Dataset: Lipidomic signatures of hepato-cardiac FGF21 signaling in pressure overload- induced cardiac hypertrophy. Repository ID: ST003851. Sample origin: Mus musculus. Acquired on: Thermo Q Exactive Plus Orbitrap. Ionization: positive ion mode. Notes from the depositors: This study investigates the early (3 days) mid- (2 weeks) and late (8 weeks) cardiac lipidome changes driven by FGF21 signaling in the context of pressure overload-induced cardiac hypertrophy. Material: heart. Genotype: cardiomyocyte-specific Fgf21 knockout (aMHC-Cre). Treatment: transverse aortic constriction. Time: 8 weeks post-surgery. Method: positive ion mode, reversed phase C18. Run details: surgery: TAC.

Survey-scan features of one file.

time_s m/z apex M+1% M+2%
735 780.592 2.0e6 58 -
736 804.592 2.2e7 51 13
738 799.670 4.1e6 48 14
744 264.218 2.4e6 - -
750 177.124 1.7e6 - -
751 748.623 1.9e6 41 -
765 235.192 2.6e6 - -
765 264.218 2.3e6 - -
783 730.576 2.3e6 47 -
787 813.685 1.3e8 51 14
787 780.592 7.2e6 50 -
787 264.218 2.2e6 - -
789 184.074 1.2e7 - -
789 806.607 3.0e6 53 -
789 681.651 2.1e6 42 -
791 787.670 2.1e8 48 12
791 368.425 5.2e6 26 -
792 790.634 5.4e6 54 -
792 701.620 2.1e6 48 -
792 816.720 1.7e6 63 -
792 809.652 1.6e6 - -
794 816.649 2.6e7 46 12
796 756.592 6.2e6 - -
803 774.602 5.1e6 - -
803 235.192 3.2e6 - -
807 698.256 2.1e6 60 -
807 842.664 1.8e6 - -
809 827.701 1.8e6 - -
811 801.686 7.4e7 51 12
811 184.074 3.0e6 - -
811 823.667 2.0e6 - -
818 778.555 3.6e6 - -
820 235.192 3.4e6 14 -
820 177.124 2.1e6 - -
829 815.701 5.4e7 50 13
829 837.683 1.9e6 - -
831 779.558 2.0e6 - -
833 235.192 3.8e6 - -
834 648.630 3.5e6 - -
834 630.619 3.0e6 - -
836 772.275 3.8e6 63 50
845 177.124 2.2e6 - -
845 829.717 2.0e6 - -
854 252.218 5.0e6 - -
854 235.192 4.9e6 - -
854 221.176 4.0e6 - -
854 264.218 3.9e6 - -
860 846.294 4.0e6 71 61
876 795.630 3.4e8 59 -
876 812.656 3.4e8 58 -
876 854.703 1.1e8 63 -
876 235.192 5.5e6 - -
876 221.176 4.7e6 - -
876 264.218 4.2e6 - -
876 214.155 4.2e6 - -
876 229.174 2.4e6 - -
879 920.313 2.9e6 79 64
881 647.504 3.1e6 - -
887 177.124 2.3e6 - -
892 599.504 2.0e7 42 -
892 235.192 4.0e6 - -
892 1467.008 3.3e6 99 -
896 994.332 2.1e6 82 69
903 994.786 5.6e6 77 -
908 894.756 1.3e7 - -
910 944.772 3.0e7 64 -
910 235.192 4.5e6 - -
910 221.176 4.2e6 - -
912 968.772 9.1e6 63 -
912 1068.861 1.7e6 59 -
917 946.787 1.6e7 68 -
917 920.772 1.5e7 66 -
919 971.791 3.3e6 79 -
919 996.803 2.5e6 76 -
923 896.772 8.9e7 65 -
923 870.756 1.0e7 63 -
923 968.829 3.2e6 - -
924 235.192 5.1e6 18 -
924 264.218 4.3e6 - -
924 186.124 4.2e6 - -
926 946.787 3.7e7 71 -
926 920.772 3.4e7 61 -
926 1044.861 9.8e6 - -
926 1018.845 9.6e6 68 -
926 988.835 9.4e6 81 -
926 962.819 7.9e6 - -
933 922.787 2.2e7 67 -
933 948.803 1.7e7 64 -
933 1020.860 7.1e6 - -
933 964.834 6.8e6 69 -
933 1046.874 4.9e6 78 -
933 990.850 4.4e6 78 -
939 898.787 1.1e8 64 21
939 872.771 1.0e8 61 -
939 996.860 3.3e7 - -
939 940.834 3.2e7 - -
939 970.845 2.9e7 - -
939 914.818 2.8e7 - -
939 235.192 6.3e6 - -
939 221.176 5.4e6 - -
939 440.359 1.6e6 - -
940 203.154 9.4e7 14 -
940 264.218 4.2e6 - -
940 252.123 3.9e6 - -
940 250.203 3.2e6 - -
940 200.140 2.3e6 - -
940 484.385 2.1e6 - -
940 816.720 1.6e6 - -
942 922.787 1.5e7 63 -
942 948.803 7.0e6 65 -
942 1022.874 3.3e6 60 -
942 966.850 2.9e6 62 -
949 950.816 2.6e6 - -
955 874.787 7.6e7 - -
955 235.192 4.9e6 - -
955 264.218 3.7e6 - -
956 926.818 8.6e6 - -
969 162.113 1.6e6 - -
983 235.192 4.4e6 15 -
987 221.176 3.9e6 - -
989 264.218 3.3e6 - -
1019 177.124 2.8e6 - -
1026 221.176 4.0e6 - -
1028 162.113 1.6e6 - -
1033 264.218 3.2e6 - -
1051 221.176 4.1e6 - -
1060 264.218 3.1e6 - -
1070 235.192 4.9e6 - -
1081 162.113 1.6e6 - -
1095 184.153 4.1e6 - -
1095 543.383 1.6e6 - -
1099 704.516 2.6e6 - -
1107 528.412 2.5e6 - -
1107 792.569 1.8e6 - -
1109 259.210 1.6e6 - -
1111 156.102 1.8e6 - -
1113 616.464 2.9e6 - -
1116 277.227 1.9e6 - -
1118 660.490 3.0e6 - -
1118 267.170 2.1e6 - -
1120 283.249 5.3e6 - -
1120 272.222 3.2e6 - -
1120 557.399 2.3e6 - -
1120 239.195 2.1e6 - -
1120 198.185 1.7e6 - -
1122 292.249 4.2e7 - -
1122 244.191 6.3e6 - -
1122 174.113 4.9e6 - -
1122 221.176 4.8e6 - -
1122 225.179 3.7e6 - -
1122 572.438 3.1e6 30 -
1122 296.222 3.0e6 - -
1122 170.118 2.6e6 - -
1122 199.152 2.5e6 - -
1122 748.543 2.3e6 - -
1123 257.186 3.3e6 - -
1123 297.181 1.8e6 - -
1130 224.176 2.7e7 - -
1130 220.170 4.1e6 - -
1130 347.292 3.9e6 - -
1130 296.233 1.7e6 - -
1132 306.265 1.4e7 19 -
1132 162.128 1.1e7 - -
1132 258.206 9.5e6 - -
1132 332.281 3.5e6 - -
1132 333.276 2.5e6 - -
1134 176.144 2.2e7 13 -
1134 292.213 1.0e7 - -
1134 284.233 9.5e6 16 -
1134 184.170 7.6e6 12 -
1134 293.253 7.2e6 - -
1134 263.212 5.4e6 - -
1134 234.185 5.2e6 - -
1134 206.154 4.8e6 - -
1134 215.139 3.4e6 - -
1134 298.249 2.5e6 - -
1134 195.113 2.0e6 - -
1134 311.196 1.6e6 - -
1134 159.104 1.5e6 - -
1136 237.160 2.4e7 15 -
1136 270.218 1.3e7 16 -
1136 261.196 9.5e6 17 -
1136 253.155 3.0e6 - -
1136 258.181 2.6e6 - -
1136 191.140 2.4e6 - -
1136 297.217 2.3e6 - -
1136 295.202 2.0e6 - -
1136 229.191 1.8e6 - -
1136 241.155 1.8e6 - -
1136 267.207 1.7e6 - -
1136 239.139 1.7e6 - -
1137 236.176 8.8e7 13 6
1137 217.170 2.7e7 15 -
1137 256.202 2.3e7 16 27
1137 277.202 2.2e7 14 18
1137 332.331 1.8e7 23 -
1137 241.191 1.3e7 13 27
1137 360.362 7.5e6 - -
1137 237.196 7.3e6 - -
1137 233.165 6.6e6 - -
